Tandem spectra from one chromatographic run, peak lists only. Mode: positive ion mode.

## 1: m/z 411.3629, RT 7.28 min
393.3520 ... 100
159.1167 ... 75
173.1322 ... 72
109.1014 ... 66
161.1323 ... 54
147.1169 ... 49
121.1013 ... 42
133.1012 ... 40
107.0859 ... 40
123.1167 ... 40
157.1011 ... 39
135.1168 ... 37
149.1325 ... 36
199.1483 ... 35

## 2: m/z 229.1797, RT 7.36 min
229.1792 ... 100
155.1430 ... 39
173.1537 ... 31
137.1326 ... 14
103.0759 ... 14
117.0910 ... 3
109.1013 ... 3
191.1644 ... 2
131.1509 ... 2

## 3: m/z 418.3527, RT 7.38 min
229.1797 ... 100
201.1483 ... 44
257.2109 ... 40
383.3150 ... 25
155.1428 ... 24
127.1119 ... 14
109.1015 ... 12
173.1533 ... 9
183.1741 ... 7
145.1225 ... 5
137.1326 ... 4
173.1172 ... 4
103.0757 ... 3
201.1851 ... 3

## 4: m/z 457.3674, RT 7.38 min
439.3565 ... 100
243.2107 ... 49
411.3617 ... 44
137.1325 ... 38
301.2158 ... 31
175.1481 ... 17
303.2323 ... 17
123.1170 ... 14
393.3506 ... 14
221.1538 ... 14
421.3468 ... 10
121.1018 ... 9
289.2158 ... 9
457.3670 ... 9

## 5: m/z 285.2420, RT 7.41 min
285.2419 ... 100
109.1014 ... 28
229.2159 ... 23
123.1169 ... 15
103.0757 ... 10
111.1171 ... 10
211.2053 ... 9
137.1324 ... 8
117.0909 ... 2
131.1065 ... 2
151.1480 ... 2
247.2265 ... 2
121.1014 ... 1
159.1381 ... 1

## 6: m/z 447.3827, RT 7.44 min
411.3619 ... 100
393.3526 ... 55
429.3737 ... 50
175.1119 ... 31
383.3661 ... 28
303.2679 ... 28
135.1167 ... 26
109.1014 ... 25
159.1167 ... 25
147.1167 ... 24
271.2053 ... 22
161.1322 ... 21
121.1013 ... 20
253.1943 ... 19

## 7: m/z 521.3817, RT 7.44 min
521.3811 ... 100
293.2076 ... 43
321.2389 ... 20
349.2352 ... 7
377.2658 ... 7
227.1273 ... 5
163.1110 ... 3
102.9886 ... 3
229.1771 ... 3

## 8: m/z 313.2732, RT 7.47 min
313.2736 ... 100
109.1014 ... 30
257.2469 ... 17
123.1171 ... 12
103.0752 ... 6
239.2362 ... 5
137.1320 ... 5
111.1171 ... 3
117.0911 ... 3
151.1482 ... 3
135.1174 ... 2
121.1013 ... 1
145.1217 ... 1
107.0861 ... 1

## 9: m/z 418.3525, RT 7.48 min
145.0858 ... 100
313.2733 ... 70
383.3151 ... 49
109.1015 ... 12
239.2365 ... 9
123.1169 ... 7
257.2472 ... 5
137.1325 ... 3
111.1170 ... 2
151.1482 ... 2
221.2257 ... 2
125.1326 ... 1
165.1637 ... 1
173.1169 ... 1

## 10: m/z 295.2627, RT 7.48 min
245.2259 ... 100
263.2366 ... 48
109.1014 ... 45
133.1012 ... 44
147.1169 ... 38
149.1324 ... 38
121.1013 ... 36
161.1323 ... 33
135.1169 ... 33
163.1478 ... 32
123.1168 ... 29
119.0857 ... 24
175.1483 ... 24
107.0857 ... 22

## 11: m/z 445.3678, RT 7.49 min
287.2002 ... 100
427.3569 ... 98
409.3461 ... 75
109.1015 ... 56
107.0859 ... 52
145.1010 ... 49
121.1014 ... 48
123.1172 ... 46
251.1789 ... 43
269.1899 ... 42
133.1010 ... 42
381.3518 ... 41
149.1322 ... 37
391.3375 ... 35

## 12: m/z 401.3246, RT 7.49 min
145.0858 ... 100
313.2732 ... 46
383.3155 ... 19
109.1015 ... 17
123.1171 ... 8
239.2366 ... 6
257.2475 ... 5
127.0756 ... 4
111.1172 ... 3
137.1323 ... 3
313.2364 ... 2
221.2258 ... 2
128.0790 ... 1
107.0855 ... 1

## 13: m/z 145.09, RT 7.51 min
121.9663 ... 100
103.9559 ... 19
131.9620 ... 1

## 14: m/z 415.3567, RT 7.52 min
415.3566 ... 100
397.3459 ... 28
379.3354 ... 12
175.1118 ... 9
159.1171 ... 7
121.0650 ... 6
161.0961 ... 5
109.1014 ... 5
135.1167 ... 5
123.1167 ... 5
157.1010 ... 4
199.1480 ... 4
147.1166 ... 4
253.1952 ... 3

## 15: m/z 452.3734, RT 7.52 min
434.3626 ... 100
196.1336 ... 13
404.3497 ... 12
416.3524 ... 10
154.1224 ... 7
155.1067 ... 7
262.2523 ... 5
180.1379 ... 3
109.1015 ... 2
280.2644 ... 2
137.0961 ... 2
119.0857 ... 2
335.2235 ... 2
210.1484 ... 1

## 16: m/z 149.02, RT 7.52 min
149.0232 ... 100
105.0338 ... 30
121.0286 ... 15
131.0489 ... 3
107.0860 ... 1
121.1014 ... 1
103.0544 ... 1

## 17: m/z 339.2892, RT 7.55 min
339.2893 ... 100
121.1013 ... 54
109.1014 ... 44
135.1167 ... 41
149.1325 ... 23
107.0859 ... 21
123.1170 ... 17
111.1172 ... 16
265.2527 ... 14
247.2405 ... 11
111.0805 ... 11
163.1478 ... 10
139.1113 ... 10
177.1636 ... 8

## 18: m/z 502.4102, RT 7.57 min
313.2732 ... 100
109.1014 ... 66
229.1431 ... 62
467.3727 ... 59
173.1173 ... 35
155.1066 ... 22
239.2370 ... 8
264.2685 ... 6
119.0858 ... 6
123.1166 ... 6
137.0959 ... 4
111.0806 ... 2
394.9865 ... 2
447.3477 ... 2

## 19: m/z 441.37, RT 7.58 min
423.3637 ... 100
109.1015 ... 44
405.3507 ... 43
135.1167 ... 37
121.1013 ... 33
163.1478 ... 27
149.1324 ... 26
175.1484 ... 23
107.0857 ... 23
177.1637 ... 22
133.1011 ... 20
191.1791 ... 19
311.2733 ... 19
123.1171 ... 18

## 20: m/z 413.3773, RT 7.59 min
395.3667 ... 100
159.1167 ... 86
161.1323 ... 47
173.1323 ... 36
213.1635 ... 31
255.2103 ... 29
145.1010 ... 28
147.1167 ... 26
199.1477 ... 23
413.3780 ... 23
133.1012 ... 22
177.1272 ... 21
135.1168 ... 20
109.1014 ... 19

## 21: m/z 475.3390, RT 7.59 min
475.3375 ... 100
307.1096 ... 25
363.1713 ... 24
251.0467 ... 11
337.2745 ... 6
173.1167 ... 4
359.2576 ... 3
132.9614 ... 3
133.0363 ... 2

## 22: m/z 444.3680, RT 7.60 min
145.0858 ... 100
339.2890 ... 58
409.3307 ... 38
109.1016 ... 10
121.1013 ... 9
265.2522 ... 9
135.1169 ... 7
125.0596 ... 6
247.2416 ... 5
149.1320 ... 5
111.1170 ... 5
123.1170 ... 4
143.0703 ... 3
107.0859 ... 3

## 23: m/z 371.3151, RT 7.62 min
129.0547 ... 100
111.0443 ... 82
101.0601 ... 53
147.0650 ... 40
285.0096 ... 1

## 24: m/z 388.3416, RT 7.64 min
129.0546 ... 100
111.0443 ... 66
147.0650 ... 55
101.0601 ... 34

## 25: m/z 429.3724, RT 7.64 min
429.3706 ... 100
411.3616 ... 95
393.3515 ... 52
177.1277 ... 42
271.2052 ... 27
253.1952 ... 19
109.1014 ... 19
107.0856 ... 18
159.1168 ... 18
145.1011 ... 17
149.1324 ... 17
257.1906 ... 16
111.1170 ... 15
147.1170 ... 15

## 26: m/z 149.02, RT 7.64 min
149.0232 ... 100
121.0285 ... 16
105.0337 ... 7
111.0440 ... 1
131.0489 ... 1

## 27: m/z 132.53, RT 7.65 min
117.9597 ... 100
118.9676 ... 27
115.9644 ... 11
105.0704 ... 7
100.0145 ... 3
100.9569 ... 2
101.0120 ... 2
107.0126 ... 1

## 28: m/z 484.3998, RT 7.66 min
175.1116 ... 100
193.1223 ... 89
133.1012 ... 61
101.0599 ... 47
113.0600 ... 44
211.1325 ... 42
147.1165 ... 32
157.1006 ... 22
165.1274 ... 21
129.0545 ... 21
151.1112 ... 17
105.0702 ... 15
379.2839 ... 5
107.0856 ... 4

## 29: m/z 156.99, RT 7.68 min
115.9643 ... 100
133.9746 ... 17
139.1116 ... 2
116.9721 ... 1

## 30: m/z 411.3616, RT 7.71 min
393.3510 ... 100
411.3625 ... 83
157.1009 ... 31
159.1167 ... 22
253.1947 ... 21
109.1014 ... 19
211.1479 ... 18
199.1478 ... 13
197.1322 ... 12
147.1165 ... 12
171.1170 ... 12
145.1010 ... 12
175.1118 ... 11
161.1324 ... 11

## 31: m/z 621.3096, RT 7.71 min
223.0515 ... 100
453.1217 ... 68
509.1843 ... 52
279.1138 ... 52
271.2053 ... 24
397.0591 ... 21
215.1428 ... 18
621.3085 ... 16
241.0622 ... 16
433.1522 ... 13
297.1249 ... 9
159.0800 ... 8
335.1766 ... 7
213.1630 ... 7

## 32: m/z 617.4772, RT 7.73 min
617.4761 ... 100
319.2235 ... 37
335.2188 ... 21
333.1670 ... 8
599.4607 ... 5
337.2356 ... 2
321.2395 ... 2
317.2078 ... 2
576.1747 ... 1
361.2000 ... 1
463.2154 ... 1
133.0858 ... 1
148.0880 ... 1
345.0019 ... 1

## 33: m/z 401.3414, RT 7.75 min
275.2731 ... 100
135.1167 ... 76
401.3408 ... 60
163.1482 ... 27
177.1640 ... 24
121.1013 ... 21
149.1325 ... 20
107.0856 ... 16
273.2576 ... 14
109.1016 ... 13
243.1735 ... 13
111.1168 ... 11
123.1167 ... 11
133.1009 ... 11

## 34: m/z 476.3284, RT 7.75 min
347.1766 ... 100
291.1139 ... 31
403.2395 ... 13
235.0513 ... 6

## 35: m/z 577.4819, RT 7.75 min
277.2157 ... 100
121.1013 ... 82
109.1013 ... 78
149.1329 ... 73
135.1168 ... 70
183.1377 ... 54
295.2262 ... 45
133.1012 ... 44
107.0857 ... 43
165.1271 ... 42
119.0855 ... 41
125.0962 ... 41
111.0809 ... 37
151.1114 ... 34

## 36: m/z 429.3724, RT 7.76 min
429.3720 ... 100
411.3613 ... 24
393.3508 ... 12
175.1115 ... 9
159.1165 ... 6
109.1013 ... 5
157.1010 ... 4
253.1945 ... 4
135.1167 ... 4
147.1165 ... 3
123.1168 ... 3
107.0857 ... 3
145.1009 ... 3
271.2053 ... 3

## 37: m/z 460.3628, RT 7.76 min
327.2525 ... 100
271.1900 ... 41
299.2213 ... 36
155.1429 ... 31
127.1118 ... 30
348.1804 ... 7
109.1014 ... 6
137.1327 ... 6
292.1167 ... 4
291.1139 ... 3
347.1758 ... 3

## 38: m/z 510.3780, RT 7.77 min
215.1276 ... 100
405.2984 ... 41
261.2208 ... 21
121.1014 ... 20
236.2372 ... 17
135.1165 ... 15
117.0913 ... 12
107.0860 ... 7
469.3617 ... 6
161.1321 ... 6
115.0755 ... 6
149.1324 ... 6
109.1015 ... 6
466.8607 ... 5

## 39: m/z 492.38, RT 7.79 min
451.3524 ... 100
492.3740 ... 21
363.1717 ... 19
235.1302 ... 11
236.2377 ... 10
236.1334 ... 6
307.1100 ... 5
474.4613 ... 3
187.0402 ... 3
210.0337 ... 3
198.1390 ... 3

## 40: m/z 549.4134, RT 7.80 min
549.4128 ... 100
321.2397 ... 55
293.2080 ... 28
377.2665 ... 18
229.1792 ... 10
349.2347 ... 7
257.2106 ... 4
155.1430 ... 2
109.1015 ... 1
207.0987 ... 1

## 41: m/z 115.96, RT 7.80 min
116.1434 ... 100
115.9642 ... 49
116.1072 ... 43
116.0707 ... 11

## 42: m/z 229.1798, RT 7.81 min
229.1795 ... 100
155.1430 ... 46
173.1534 ... 36
103.0757 ... 16
137.1325 ... 12
117.0912 ... 5
109.1011 ... 2
211.1249 ... 1
116.0712 ... 1
101.0603 ... 1
191.1646 ... 1
186.0864 ... 1
135.1169 ... 1
116.8472 ... 1

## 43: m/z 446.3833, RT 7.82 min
229.1796 ... 100
257.2108 ... 86
411.3464 ... 45
201.1482 ... 38
285.2420 ... 35
155.1428 ... 25
109.1014 ... 22
127.1117 ... 15
183.1742 ... 14
173.1535 ... 8
201.1839 ... 7
137.1322 ... 6
173.1170 ... 6
313.2738 ... 5

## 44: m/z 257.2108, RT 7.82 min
257.2107 ... 100
109.1015 ... 45
201.1849 ... 29
183.1743 ... 22
103.0757 ... 14
123.1171 ... 12
117.0912 ... 6
233.8996 ... 5
131.1071 ... 2
101.0604 ... 2
165.1634 ... 2
115.9639 ... 2
163.1478 ... 1
107.0859 ... 1

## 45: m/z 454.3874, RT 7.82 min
436.3780 ... 100
406.3676 ... 18
196.1329 ... 12
413.2663 ... 8
418.3673 ... 8
155.1065 ... 7
154.1224 ... 4
301.1405 ... 4
180.1382 ... 3
264.2679 ... 3
135.0803 ... 2
210.1492 ... 2
265.2523 ... 2
282.2786 ... 1

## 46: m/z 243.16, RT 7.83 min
243.1573 ... 100
127.1118 ... 26
113.0593 ... 7
109.1009 ... 5

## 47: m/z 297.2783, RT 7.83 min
135.1167 ... 100
121.1013 ... 79
247.2414 ... 73
149.1324 ... 62
109.1014 ... 49
107.0858 ... 45
111.1170 ... 38
163.1481 ... 32
265.2522 ... 32
177.1637 ... 24
111.0805 ... 24
125.0962 ... 22
123.1169 ... 21
191.1789 ... 18

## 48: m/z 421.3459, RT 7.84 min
217.1584 ... 100
173.1323 ... 27
175.1479 ... 13
191.1793 ... 8
121.1013 ... 8
159.1165 ... 6
421.3464 ... 6
199.1479 ... 5
109.1015 ... 5
107.0858 ... 4
217.1938 ... 4
135.1166 ... 4
231.1739 ... 4
403.3326 ... 3

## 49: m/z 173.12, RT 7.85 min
173.1172 ... 100
117.0912 ... 57
149.9401 ... 7
131.9298 ... 6
135.1019 ... 1

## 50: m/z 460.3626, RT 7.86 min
215.1275 ... 100
355.2837 ... 71
211.2054 ... 19
243.1586 ... 17
327.2526 ... 17
109.1015 ... 12
123.1171 ... 7
383.3156 ... 5
111.1171 ... 5
271.1901 ... 4
183.1743 ... 4
299.2203 ... 4
127.1120 ... 4
137.1322 ... 3

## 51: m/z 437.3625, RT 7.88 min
109.1014 ... 100
121.1012 ... 99
135.1167 ... 91
437.3651 ... 51
107.0858 ... 36
149.1324 ... 36
111.1170 ... 30
123.1170 ... 28
155.1423 ... 27
127.1117 ... 23
137.1325 ... 20
265.2523 ... 17
111.0807 ... 14
163.1480 ... 13

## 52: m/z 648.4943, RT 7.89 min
285.2418 ... 100
266.2838 ... 25
364.2610 ... 21
299.2579 ... 13
271.2271 ... 12
109.1015 ... 12
123.1168 ... 9
279.2684 ... 7
211.2064 ... 7
313.2758 ... 6
229.2154 ... 4
135.1168 ... 3
111.1168 ... 3
137.1319 ... 2

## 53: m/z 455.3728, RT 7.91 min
173.1171 ... 100
339.2889 ... 49
117.0911 ... 35
109.1015 ... 20
135.1168 ... 18
121.1011 ... 18
265.2518 ... 13
149.1322 ... 13
111.1170 ... 10
247.2429 ... 10
437.3616 ... 9
123.1169 ... 7
414.2690 ... 7
107.0858 ... 7

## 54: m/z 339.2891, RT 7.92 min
339.2892 ... 100
121.1014 ... 64
135.1167 ... 55
109.1015 ... 52
107.0859 ... 28
149.1325 ... 27
111.1171 ... 20
123.1171 ... 19
265.2525 ... 14
163.1478 ... 12
111.0806 ... 11
247.2419 ... 11
125.0963 ... 10
184.0734 ... 10

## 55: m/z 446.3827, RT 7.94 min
145.0858 ... 100
341.3049 ... 58
411.3473 ... 40
109.1014 ... 9
173.1175 ... 5
123.1168 ... 5
285.2774 ... 4
313.2748 ... 3
108.9494 ... 3
275.3109 ... 3
111.1172 ... 3
367.2670 ... 3
348.2890 ... 3
406.3854 ... 3

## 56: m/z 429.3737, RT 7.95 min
411.3605 ... 100
393.3511 ... 71
429.3725 ... 41
109.1014 ... 36
157.1011 ... 31
159.1168 ... 30
253.1948 ... 30
147.1168 ... 27
133.1010 ... 23
123.1173 ... 22
145.1010 ... 21
229.1588 ... 20
127.0754 ... 20
175.1115 ... 19

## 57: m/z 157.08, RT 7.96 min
115.9643 ... 100
157.0837 ... 37
133.9745 ... 18
111.0812 ... 2
116.9722 ... 1

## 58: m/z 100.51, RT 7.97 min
100.0760 ... 100
100.1125 ... 6
100.9571 ... 2

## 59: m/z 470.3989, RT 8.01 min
411.3615 ... 100
429.3724 ... 44
357.3153 ... 26
393.3523 ... 26
175.1115 ... 22
217.1585 ... 19
229.1589 ... 18
111.1169 ... 17
271.2057 ... 17
159.1169 ... 15
353.3199 ... 14
109.1012 ... 14
257.1902 ... 14
203.1428 ... 12

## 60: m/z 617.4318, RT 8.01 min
333.1667 ... 100
335.2190 ... 50
319.2236 ... 42
529.3856 ... 23
195.1002 ... 12
299.2203 ... 9
445.2946 ... 8
263.1225 ... 4
513.1101 ... 4
215.2602 ... 4
355.3860 ... 4
489.5538 ... 4
353.7724 ... 4
218.7652 ... 4

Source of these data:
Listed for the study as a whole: Homo sapiens, Felis catus
Acquired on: qExactive
Study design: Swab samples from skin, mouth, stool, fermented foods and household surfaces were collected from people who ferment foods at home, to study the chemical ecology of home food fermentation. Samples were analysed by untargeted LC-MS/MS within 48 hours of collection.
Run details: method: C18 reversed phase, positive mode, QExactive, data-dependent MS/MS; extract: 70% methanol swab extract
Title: Fermentation Festival Samples GNPS
Keywords: Fermentation
Repository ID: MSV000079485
